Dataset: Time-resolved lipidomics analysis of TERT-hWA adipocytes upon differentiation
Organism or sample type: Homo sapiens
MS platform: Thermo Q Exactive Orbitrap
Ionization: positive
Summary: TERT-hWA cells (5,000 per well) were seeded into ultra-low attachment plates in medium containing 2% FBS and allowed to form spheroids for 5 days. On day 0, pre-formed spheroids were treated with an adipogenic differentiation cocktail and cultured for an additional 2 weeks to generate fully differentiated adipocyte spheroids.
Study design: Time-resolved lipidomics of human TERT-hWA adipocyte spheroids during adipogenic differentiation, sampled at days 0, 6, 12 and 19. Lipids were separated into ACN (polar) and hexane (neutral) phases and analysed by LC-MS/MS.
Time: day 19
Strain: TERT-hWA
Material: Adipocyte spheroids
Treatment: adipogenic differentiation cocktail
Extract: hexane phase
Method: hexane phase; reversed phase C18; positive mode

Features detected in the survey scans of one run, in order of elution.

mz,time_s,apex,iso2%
844.6882,1315,1.1e5,-
372.1362,1315,4.8e4,-
446.8884,1318,6.5e4,-
606.7878,1318,4.7e4,-
843.7419,1321,1.4e5,-
813.7319,1321,1.3e5,-
808.7787,1321,1.3e5,-
841.6675,1321,6.0e4,-
295.1517,1321,4.1e4,-
869.7569,1323,2.3e5,-
951.7796,1323,7.3e4,-
310.9134,1323,5.8e4,-
368.2648,1323,4.6e4,-
843.6845,1326,1.8e5,-
389.2545,1326,6.8e4,-
956.8664,1326,5.9e4,-
626.8452,1329,9.4e4,-
434.7810,1329,5.0e4,-
278.2692,1329,4.2e4,-
932.8617,1334,2.0e5,-
406.2808,1334,4.8e4,-
389.3465,1334,4.7e4,-
515.8925,1337,1.5e5,-
752.7915,1337,6.2e4,-
341.2671,1337,4.5e4,-
546.8321,1340,1.7e5,-
465.3778,1340,5.7e4,-
429.3195,1340,5.6e4,-
257.0999,1340,5.0e4,-
614.8194,1342,1.4e5,-
696.6079,1342,8.9e4,-
355.2818,1342,6.1e4,-
844.7469,1342,5.4e4,-
918.8502,1342,5.2e4,-
516.4271,1342,4.6e4,-
504.8473,1342,4.5e4,-
298.2460,1342,4.4e4,-
276.2175,1342,4.3e4,-
369.2983,1345,4.6e4,-
332.8402,1348,5.2e4,-
674.7756,1348,4.2e4,-
457.2777,1350,1.5e5,-
264.9286,1350,6.7e4,-
682.8069,1353,1.1e5,-
962.9126,1353,1.0e5,-
399.3085,1353,8.3e4,-
709.8261,1353,6.9e4,-
362.7596,1353,5.0e4,-
892.8339,1356,1.0e5,-
356.3891,1359,5.1e4,-
368.2648,1359,4.9e4,-
258.1706,1359,4.6e4,-
334.1865,1361,4.4e4,-
421.8892,1361,4.2e4,-
291.8719,1364,4.4e4,-
316.2123,1369,4.7e4,-
321.2409,1369,4.4e4,-
818.7819,1372,6.1e4,-
866.8187,1372,5.6e4,-
432.2815,1372,4.4e4,-
317.1943,1372,4.2e4,-
761.2216,1372,3.8e4,-
958.8812,1375,2.0e5,-
490.8700,1375,1.6e5,-
288.2173,1375,4.6e4,-
963.8371,1377,1.4e5,-
321.2059,1377,4.8e4,-
304.3003,1377,4.7e4,-
267.2321,1377,4.5e4,-
841.7629,1380,5.5e4,-
325.2210,1383,6.9e4,-
368.4255,1383,5.6e4,-
960.8911,1383,5.5e4,-
352.2340,1383,4.5e4,-
286.2017,1386,5.0e4,-
672.7786,1386,4.5e4,-
953.7946,1388,8.1e4,-
420.9687,1388,6.2e4,-
631.8100,1388,5.1e4,-
310.2008,1388,4.3e4,-
454.2937,1388,4.1e4,-
351.0997,1391,1.7e5,-
560.5217,1391,6.1e4,-
516.4272,1391,3.8e4,-
271.1897,1394,4.4e4,-
488.9563,1399,5.8e4,-
497.8314,1399,4.3e4,-
886.7669,1399,3.9e4,-
422.8823,1402,2.1e5,-
576.5361,1402,1.8e5,-
332.2797,1402,8.0e4,-
462.1473,1402,6.8e4,-
896.7991,1402,6.5e4,-
321.2408,1402,5.2e4,-
434.7809,1402,5.1e4,-
305.1724,1402,4.9e4,-
372.1364,1402,4.5e4,-
326.3422,1402,4.3e4,-
762.8210,1402,4.2e4,-
504.8482,1405,5.2e4,-
